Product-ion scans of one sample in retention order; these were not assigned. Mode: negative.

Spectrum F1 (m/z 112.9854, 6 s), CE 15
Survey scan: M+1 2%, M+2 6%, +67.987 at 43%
top, over 50%: 99.9221

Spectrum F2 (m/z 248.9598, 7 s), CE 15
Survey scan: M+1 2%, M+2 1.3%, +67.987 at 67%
top, over 50%: 160.8906 / 110.0720

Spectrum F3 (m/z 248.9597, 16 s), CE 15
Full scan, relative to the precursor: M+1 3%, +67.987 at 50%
top, over 50%: 180.9249 / 187.8755

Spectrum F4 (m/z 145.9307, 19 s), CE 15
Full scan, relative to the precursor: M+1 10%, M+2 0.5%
top, over 50%: 60.0658
high, 15 to 50%: 109.0458

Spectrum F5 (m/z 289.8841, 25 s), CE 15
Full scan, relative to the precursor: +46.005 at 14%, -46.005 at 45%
top, over 50%: 227.8851 / 226.8741 / 209.8747
high, 15 to 50%: 229.8730 / 245.8568 / 148.8890

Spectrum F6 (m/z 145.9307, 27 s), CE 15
top, over 50%: 59.0672 / 103.1690

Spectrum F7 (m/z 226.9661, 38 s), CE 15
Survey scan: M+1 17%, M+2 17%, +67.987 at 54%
top, over 50%: 136.9235
high, 15 to 50%: 180.9112 / 152.9187 / 114.9889 / 135.9149 / 70.9987
mid, 4 to 15%: 210.0243 / 153.9911 / 160.9527 / 70.1033 / 86.9580 / 115.9887 / 203.1472 / 182.9119 / 96.9601
low, up to 4%: 166.0343 / 63.0924 / 83.1187 / 112.0453 / 121.0718 / 111.1078 / 181.9157

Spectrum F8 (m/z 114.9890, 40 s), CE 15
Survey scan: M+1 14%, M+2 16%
top, over 50%: 74.0977

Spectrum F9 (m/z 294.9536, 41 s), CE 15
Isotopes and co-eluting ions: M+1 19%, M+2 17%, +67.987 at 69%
top, over 50%: 94.9249 / 78.9574
high, 15 to 50%: 278.8483 / 96.9577 / 154.9293 / 260.8778 / 154.9252 / 154.9162 / 136.9170 / 193.0254 / 178.0586 / 150.9446 / 238.8899 / 168.0740
mid, 4 to 15%: 179.0233 / 222.8986 / 280.8470 / 238.8835 / 154.0614 / 176.9010

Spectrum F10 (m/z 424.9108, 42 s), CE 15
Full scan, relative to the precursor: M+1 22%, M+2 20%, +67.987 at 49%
top, over 50%: 260.8807 / 78.9576 / 260.8867 / 362.8192 / 96.9706 / 366.9292
high, 15 to 50%: 174.0224 / 276.8565 / 176.9023 / 278.8490 / 96.9608 / 354.7959 / 150.0170 / 269.0441 / 193.0335 / 136.0027 / 387.2056 / 98.0616 / 323.1279 / 254.8641 / 154.0658 / 206.0523

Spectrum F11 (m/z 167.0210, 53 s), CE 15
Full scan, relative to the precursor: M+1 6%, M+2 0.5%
top, over 50%: 167.0203
high, 15 to 50%: 124.0137 / 124.0179 / 97.0051
mid, 4 to 15%: 81.0087 / 96.0192 / 134.9797 / 154.8924 / 104.9260 / 106.9848

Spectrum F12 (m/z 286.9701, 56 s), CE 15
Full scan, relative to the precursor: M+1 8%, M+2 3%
top, over 50%: 167.0210
high, 15 to 50%: 124.0145
mid, 4 to 15%: 96.0214 / 168.0243 / 96.9607 / 167.8813 / 125.0166 / 123.0315
low, up to 4%: 245.0809 / 243.8440

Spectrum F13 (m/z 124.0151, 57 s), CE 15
top, over 50%: 87.9261 / 96.9620 / 95.9482

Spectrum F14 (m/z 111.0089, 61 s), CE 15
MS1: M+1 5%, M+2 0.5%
top, over 50%: 94.4675

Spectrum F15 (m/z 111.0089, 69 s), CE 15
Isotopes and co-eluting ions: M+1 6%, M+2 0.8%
top, over 50%: 61.5238

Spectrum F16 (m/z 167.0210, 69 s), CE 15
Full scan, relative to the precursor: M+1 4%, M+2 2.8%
top, over 50%: 59.8614

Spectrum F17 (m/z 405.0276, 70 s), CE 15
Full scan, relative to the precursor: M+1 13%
top, over 50%: 111.0081 / 110.0264 / 96.9592 / 108.0221
high, 15 to 50%: 129.0206 / 167.8810 / 109.0288 / 81.0590 / 113.0227 / 189.0352 / 202.9632 / 192.9435 / 215.0079 / 279.0427 / 364.0370 / 304.9371 / 218.9788 / 285.0624 / 269.8405 / 129.1440 / 274.8945 / 254.0023

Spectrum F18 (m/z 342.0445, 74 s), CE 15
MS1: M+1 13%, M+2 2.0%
top, over 50%: 166.0490 / 111.0086 / 148.0377
high, 15 to 50%: 218.0137 / 178.0120 / 137.9653 / 136.9247 / 96.9578 / 150.0167 / 147.0108 / 167.0494 / 202.0493 / 255.9187 / 95.0110 / 204.9822 / 235.9335 / 262.9222 / 106.0386 / 142.9683 / 199.0086 / 127.0491 / 134.9842

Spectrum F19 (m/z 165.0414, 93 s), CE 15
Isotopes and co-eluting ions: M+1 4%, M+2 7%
top, over 50%: 79.0176 / 150.0208 / 123.0402 / 122.0346 / 165.0381
high, 15 to 50%: 94.0393 / 95.0448 / 120.9432 / 122.1434 / 151.0252 / 125.0187 / 124.0142

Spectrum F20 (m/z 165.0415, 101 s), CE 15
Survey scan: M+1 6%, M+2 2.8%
top, over 50%: 122.0349 / 150.0180 / 165.0446
high, 15 to 50%: 124.0136 / 94.0413

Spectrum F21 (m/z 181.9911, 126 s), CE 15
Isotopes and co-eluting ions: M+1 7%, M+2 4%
top, over 50%: 181.9913
low, up to 4%: 105.9601

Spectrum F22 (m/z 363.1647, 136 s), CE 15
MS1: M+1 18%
top, over 50%: 363.1664
high, 15 to 50%: 257.1276 / 138.0575 / 169.0018 / 139.9940 / 258.1356 / 227.0870
mid, 4 to 15%: 187.0361 / 140.0115 / 269.0197 / 242.1062 / 258.1272 / 162.0560 / 240.0583 / 247.0170 / 165.0548 / 153.9434 / 175.0238 / 269.0819 / 290.1075 / 121.0680 / 191.0710

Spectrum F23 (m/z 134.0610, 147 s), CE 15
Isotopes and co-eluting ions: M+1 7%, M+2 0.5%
top, over 50%: 79.7377 / 134.0593
high, 15 to 50%: 107.0440 / 52.3162 / 89.8370 / 77.2017

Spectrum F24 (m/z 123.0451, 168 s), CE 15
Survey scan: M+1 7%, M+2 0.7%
top, over 50%: 122.5248 / 123.2349

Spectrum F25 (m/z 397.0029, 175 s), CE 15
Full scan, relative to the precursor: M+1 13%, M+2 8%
top, over 50%: 187.0069
high, 15 to 50%: 107.0502
mid, 4 to 15%: 188.0103 / 79.9574
low, up to 4%: 189.0031 / 108.0532

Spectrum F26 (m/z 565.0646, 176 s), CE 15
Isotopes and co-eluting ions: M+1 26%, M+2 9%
top, over 50%: 187.0074
high, 15 to 50%: 107.0507
mid, 4 to 15%: 188.0103 / 189.0018
low, up to 4%: 189.0121

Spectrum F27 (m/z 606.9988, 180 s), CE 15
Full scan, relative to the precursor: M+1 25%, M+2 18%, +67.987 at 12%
top, over 50%: 187.0073
mid, 4 to 15%: 416.3537 / 397.0029 / 107.0502 / 520.2090 / 113.0277 / 194.0445 / 414.9782 / 517.9936 / 331.1643 / 541.7751 / 236.0628 / 343.1365 / 349.0000 / 329.9456 / 409.9179 / 445.0324 / 564.0604 / 191.9063 / 301.0090 / 321.3963 / 393.0705

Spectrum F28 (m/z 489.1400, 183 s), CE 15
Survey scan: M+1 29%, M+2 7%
top, over 50%: 179.0703 / 313.1991 / 187.0046 / 85.0298 / 227.1202 / 270.0664 / 315.1017 / 175.0290 / 313.1091 / 131.0340
high, 15 to 50%: 383.0794 / 168.0378 / 314.0412 / 315.1176 / 326.2681 / 444.2367 / 183.0791 / 216.0084 / 218.9746 / 303.1775 / 206.1259 / 107.0494

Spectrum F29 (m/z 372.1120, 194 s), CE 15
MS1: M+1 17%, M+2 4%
top, over 50%: 292.1547
high, 15 to 50%: 372.1122 / 135.0451 / 293.1590
mid, 4 to 15%: 191.0713 / 291.1434 / 239.0898 / 192.0741
low, up to 4%: 274.1436 / 222.1122 / 136.0497 / 107.0507 / 155.1088 / 193.0860

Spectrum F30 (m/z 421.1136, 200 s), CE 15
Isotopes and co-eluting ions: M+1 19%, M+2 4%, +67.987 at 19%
top, over 50%: 155.1098 / 365.1266 / 193.0362 / 248.1277 / 149.9087 / 170.0953 / 246.0757
high, 15 to 50%: 238.0184 / 166.0886 / 243.0296 / 159.0278 / 160.9220 / 219.9821 / 132.0596 / 356.8317 / 396.9945 / 215.0198 / 230.0584 / 202.9009 / 338.0899 / 157.8992 / 203.1292

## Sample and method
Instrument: Waters SYNAPT G2-S
